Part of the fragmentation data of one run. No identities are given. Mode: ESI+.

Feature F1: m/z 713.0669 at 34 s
177.043,0.890;
179.041,0.953;
181.038,0.220;
232.044,0.093;
283.049,0.394;
285.046,1.000;
287.044,0.542;
336.053,0.161;
338.050,0.530;
340.047,0.453

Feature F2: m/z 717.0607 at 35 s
177.043,0.425;
179.041,1.000;
181.038,0.583;
283.049,0.095;
285.047,0.606;
287.044,0.900;
289.041,0.453;
338.050,0.191;
340.048,0.485;
342.045,0.403

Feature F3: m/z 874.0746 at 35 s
177.044,0.715;
179.040,0.586;
181.038,0.304;
283.049,0.377;
285.046,0.805;
287.043,0.458;
338.050,0.762;
339.049,0.285;
340.047,1.000;
393.050,0.541

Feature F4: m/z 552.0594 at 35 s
177.044,1.000;
179.041,0.941;
181.037,0.170;
283.049,0.349;
285.046,0.805;
287.044,0.348;
336.053,0.193;
338.051,0.546;
340.048,0.384;
342.043,0.075

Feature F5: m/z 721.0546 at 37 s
179.041,0.811;
181.037,0.992;
183.034,0.263;
285.047,0.223;
287.044,0.824;
289.040,1.000;
291.038,0.422;
340.046,0.273;
342.045,0.524;
344.042,0.371

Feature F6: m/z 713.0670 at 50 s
88.064,0.102;
177.043,0.797;
179.041,0.949;
181.037,0.202;
283.049,0.385;
285.046,1.000;
287.044,0.533;
336.053,0.132;
338.050,0.510;
340.047,0.428

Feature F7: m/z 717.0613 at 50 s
88.064,0.110;
177.043,0.394;
179.041,1.000;
181.037,0.562;
285.047,0.555;
287.044,0.961;
289.040,0.471;
338.050,0.233;
340.048,0.504;
342.045,0.408

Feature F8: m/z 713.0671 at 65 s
88.064,0.115;
177.043,0.810;
179.041,0.892;
181.037,0.210;
283.049,0.373;
285.047,1.000;
287.043,0.634;
336.053,0.138;
338.050,0.514;
340.047,0.419

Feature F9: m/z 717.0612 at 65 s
88.064,0.117;
177.044,0.406;
179.041,1.000;
181.038,0.469;
285.046,0.602;
287.044,0.980;
289.041,0.429;
338.050,0.154;
340.048,0.518;
342.045,0.336

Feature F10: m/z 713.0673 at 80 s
88.064,0.111;
177.043,0.824;
179.040,0.922;
181.038,0.207;
283.049,0.368;
285.046,1.000;
287.043,0.591;
336.053,0.123;
338.050,0.509;
340.047,0.410

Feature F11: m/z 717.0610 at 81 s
88.064,0.105;
177.043,0.389;
179.041,1.000;
181.038,0.606;
285.047,0.565;
287.043,0.830;
289.040,0.461;
338.050,0.168;
340.047,0.453;
342.045,0.372

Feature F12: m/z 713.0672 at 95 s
88.064,0.105;
177.043,0.777;
179.041,0.858;
181.037,0.194;
283.050,0.383;
285.046,1.000;
287.044,0.558;
336.053,0.157;
338.050,0.509;
340.047,0.389

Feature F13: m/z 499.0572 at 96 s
137.046,0.296;
177.044,0.265;
179.041,0.308;
181.908,0.050;
226.942,1.000;
244.952,0.377

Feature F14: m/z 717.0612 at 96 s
177.044,0.406;
179.041,1.000;
181.038,0.528;
283.050,0.104;
285.046,0.554;
287.044,0.868;
289.041,0.462;
338.050,0.203;
340.047,0.430;
342.045,0.349

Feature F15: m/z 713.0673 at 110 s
88.064,0.122;
177.043,0.828;
179.040,0.888;
181.037,0.186;
283.049,0.399;
285.046,1.000;
287.044,0.575;
336.053,0.137;
338.050,0.520;
340.047,0.421

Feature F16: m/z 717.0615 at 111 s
177.044,0.383;
179.041,1.000;
181.038,0.529;
283.049,0.098;
285.047,0.538;
287.044,0.896;
289.041,0.426;
338.050,0.172;
340.047,0.454;
342.044,0.370

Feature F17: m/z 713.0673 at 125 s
88.063,0.103;
177.044,0.835;
179.041,0.878;
181.038,0.212;
283.049,0.389;
285.046,1.000;
287.043,0.567;
336.053,0.155;
338.050,0.525;
340.047,0.419

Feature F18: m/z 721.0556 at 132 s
179.040,0.708;
181.037,0.990;
183.035,0.259;
285.047,0.227;
287.044,0.666;
289.040,1.000;
291.038,0.262;
340.047,0.208;
342.044,0.498;
344.041,0.420

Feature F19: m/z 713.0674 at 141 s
88.064,0.112;
177.044,0.882;
179.041,0.966;
181.038,0.219;
283.050,0.419;
285.047,1.000;
287.044,0.583;
336.053,0.154;
338.050,0.556;
340.048,0.462

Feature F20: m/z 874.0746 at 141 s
177.043,0.580;
179.041,0.625;
283.050,0.300;
285.047,0.532;
287.044,0.456;
338.050,0.817;
339.048,0.246;
340.047,1.000;
391.056,0.262;
393.053,0.414

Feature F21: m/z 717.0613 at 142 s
177.043,0.427;
179.040,1.000;
181.038,0.557;
285.046,0.539;
287.043,0.903;
289.040,0.468;
338.050,0.193;
340.047,0.507;
342.044,0.370;
344.041,0.097

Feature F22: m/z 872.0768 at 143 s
177.043,0.694;
179.041,0.586;
283.050,0.422;
285.047,0.676;
336.054,0.511;
338.050,1.000;
340.047,0.511;
391.052,0.497;
392.053,0.337;
393.051,0.325

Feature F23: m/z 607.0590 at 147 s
177.044,0.700;
179.040,1.000;
181.037,0.295;
283.049,0.281;
285.047,0.688;
287.043,0.741;
289.040,0.190;
338.049,0.444;
340.047,0.539;
342.046,0.262

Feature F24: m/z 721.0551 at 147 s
179.040,0.788;
181.038,1.000;
183.035,0.301;
285.047,0.198;
287.044,0.719;
289.040,0.869;
291.038,0.439;
340.048,0.240;
342.044,0.500;
344.041,0.294

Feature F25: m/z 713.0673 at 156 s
88.064,0.108;
177.043,0.758;
179.041,0.884;
181.037,0.223;
283.049,0.405;
285.047,1.000;
287.044,0.542;
336.054,0.098;
338.050,0.479;
340.047,0.389

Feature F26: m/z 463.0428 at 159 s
152.057,0.311;
180.088,0.204;
215.995,0.070;
223.987,0.278;
241.953,0.274;
265.012,0.079;
289.013,0.095;
307.023,1.000;
308.024,0.186;
311.992,0.068

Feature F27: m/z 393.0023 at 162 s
152.057,0.822;
153.061,0.034;
223.986,0.035;
241.953,1.000;
242.955,0.110;
259.963,0.306;
282.979,0.037;
313.926,0.042;
357.025,0.232

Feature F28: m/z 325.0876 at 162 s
152.057,0.356;
174.039,1.000;
175.042,0.062;
210.062,0.031;
243.951,0.213;
261.960,0.240

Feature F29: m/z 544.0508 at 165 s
91.034,0.040;
152.057,0.861;
241.953,1.000;
259.962,0.388;
357.024,0.417;
393.003,0.185;
408.751,0.049

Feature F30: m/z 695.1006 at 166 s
99.107,0.055;
152.057,0.851;
241.953,1.000;
259.963,0.265;
278.962,0.054;
357.026,0.454;
393.003,0.714;
394.005,0.080;
513.526,0.054

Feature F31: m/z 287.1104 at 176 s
136.062,0.977;
137.066,0.064;
152.057,1.000;
153.061,0.068;
223.987,0.137;
226.894,0.058;
265.013,0.046

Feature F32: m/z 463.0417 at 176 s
152.056,0.362;
180.088,1.000;
223.987,0.166;
241.952,0.064;
281.120,0.034;
293.982,0.045;
307.023,0.427;
308.026,0.059;
311.990,0.059;
357.027,0.120

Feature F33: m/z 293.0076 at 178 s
152.057,0.109;
207.992,1.000;
208.994,0.106;
223.987,0.276;
226.002,0.043;
239.981,0.084;
251.981,0.344;
252.984,0.055;
269.992,0.037

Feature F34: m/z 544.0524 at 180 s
152.057,0.848;
210.233,0.034;
241.953,1.000;
242.954,0.102;
259.963,0.321;
357.026,0.323;
358.027,0.030;
393.002,0.123;
394.005,0.039

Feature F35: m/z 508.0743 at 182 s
152.057,0.376;
241.952,0.210;
259.963,0.074;
333.015,0.064;
339.999,0.088;
357.026,1.000;
358.024,0.177;
375.036,0.078

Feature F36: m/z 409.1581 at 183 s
112.050,1.000;
113.054,0.044;
207.992,0.259;
223.986,0.055;
251.981,0.223;
252.983,0.032

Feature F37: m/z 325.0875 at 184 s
152.057,0.289;
174.039,1.000;
175.043,0.078;
243.949,0.111;
261.961,0.074

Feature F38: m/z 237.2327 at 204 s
127.072,0.025;
145.990,0.017;
149.860,0.017;
155.974,0.023;
173.985,0.036;
191.880,0.022;
207.082,0.022;
220.134,0.029;
220.177,0.151;
237.233,1.000

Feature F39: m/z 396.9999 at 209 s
173.985,0.275;
197.984,0.185;
215.995,1.000;
216.999,0.067;
227.996,0.066;
239.996,0.194;
258.005,0.087;
276.016,0.398;
294.026,0.225;
373.982,0.237

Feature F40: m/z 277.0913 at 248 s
132.007,0.301;
132.990,0.161;
150.017,0.053;
156.007,0.162;
173.033,1.000;
174.017,0.048;
174.034,0.057;
191.044,0.443;
192.042,0.070;
219.039,0.227

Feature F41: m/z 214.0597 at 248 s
128.995,0.173;
131.930,0.347;
132.007,1.000;
132.991,0.928;
149.940,0.846;
150.017,0.224;
156.006,0.448;
173.033,0.762;
187.048,0.282;
191.043,0.303

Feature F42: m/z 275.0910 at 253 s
130.006,0.051;
130.991,0.091;
131.993,0.043;
148.017,0.179;
158.985,0.042;
171.033,0.233;
172.017,0.247;
189.043,1.000;
190.044,0.070;
217.039,0.149

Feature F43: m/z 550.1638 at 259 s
120.081,0.169;
176.016,0.361;
192.011,0.066;
222.022,0.228;
238.016,0.353;
321.068,0.052;
339.079,0.187;
367.074,0.197;
385.085,1.000;
386.089,0.254

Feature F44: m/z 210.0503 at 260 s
105.096,0.036;
112.051,0.052;
139.123,0.080;
167.155,0.077;
168.091,0.038;
191.232,0.034;
193.132,0.033;
210.050,1.000

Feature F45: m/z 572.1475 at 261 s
200.172,0.049;
244.003,0.240;
245.008,0.058;
259.998,0.229;
267.113,0.055;
407.066,1.000;
408.069,0.334

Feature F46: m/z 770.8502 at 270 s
90.977,0.380;
158.964,0.520;
226.952,1.000;
294.937,0.055;
362.927,0.199;
430.913,0.107

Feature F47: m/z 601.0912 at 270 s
176.066,1.000;
329.142,0.175;
360.176,0.043;
397.131,0.229

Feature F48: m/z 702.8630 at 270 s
90.977,0.386;
158.964,0.522;
226.952,1.000;
227.955,0.042;
294.938,0.053;
362.927,0.194;
430.911,0.044

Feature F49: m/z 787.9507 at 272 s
99.882,0.041;
158.965,0.041;
176.066,1.000;
177.069,0.048;
184.073,0.039;
226.951,0.118;
312.040,0.807;
313.043,0.046;
448.020,0.056;
451.393,0.037

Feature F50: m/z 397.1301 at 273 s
176.066,1.000;
177.069,0.106;
194.022,0.341;
329.142,0.059

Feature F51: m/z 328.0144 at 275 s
122.924,0.031;
124.923,0.211;
176.066,0.327;
192.040,1.000;
193.043,0.083

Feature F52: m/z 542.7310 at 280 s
122.924,1.000;
206.886,0.667;
290.847,0.185

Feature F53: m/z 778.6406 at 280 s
122.925,1.000;
147.884,0.045;
206.886,0.810;
274.873,0.164;
290.847,0.497;
300.229,0.050;
457.847,0.051;
590.825,0.048;
724.246,0.051;
727.978,0.047

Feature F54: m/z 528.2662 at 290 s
86.096,0.225;
145.983,0.030;
199.107,0.060;
217.119,1.000;
218.122,0.118

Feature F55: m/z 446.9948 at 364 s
199.049,0.036;
233.043,0.272;
261.038,0.150;
305.028,0.271;
349.018,1.000;
350.021,0.186

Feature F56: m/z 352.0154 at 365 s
144.988,0.097;
203.043,0.122;
235.039,0.110;
236.040,0.447;
237.036,0.860;
264.035,0.140;
265.032,0.400;
308.026,0.438;
309.022,0.553;
352.016,1.000

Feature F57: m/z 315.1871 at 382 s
84.081,0.083;
169.095,0.205;
187.093,0.071;
205.104,0.073;
261.009,0.059;
263.124,0.066;
297.175,0.443;
298.158,0.570;
299.163,0.101;
315.187,1.000

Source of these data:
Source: Homo sapiens
MS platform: Q Exactive
Material: sputum
Clinical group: cystic fibrosis
Treatment: tobramycin
Method: HILIC positive DDA Q Exactive
Aspergillus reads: absent
Extract: methanol, then water/methanol 4:1
Title: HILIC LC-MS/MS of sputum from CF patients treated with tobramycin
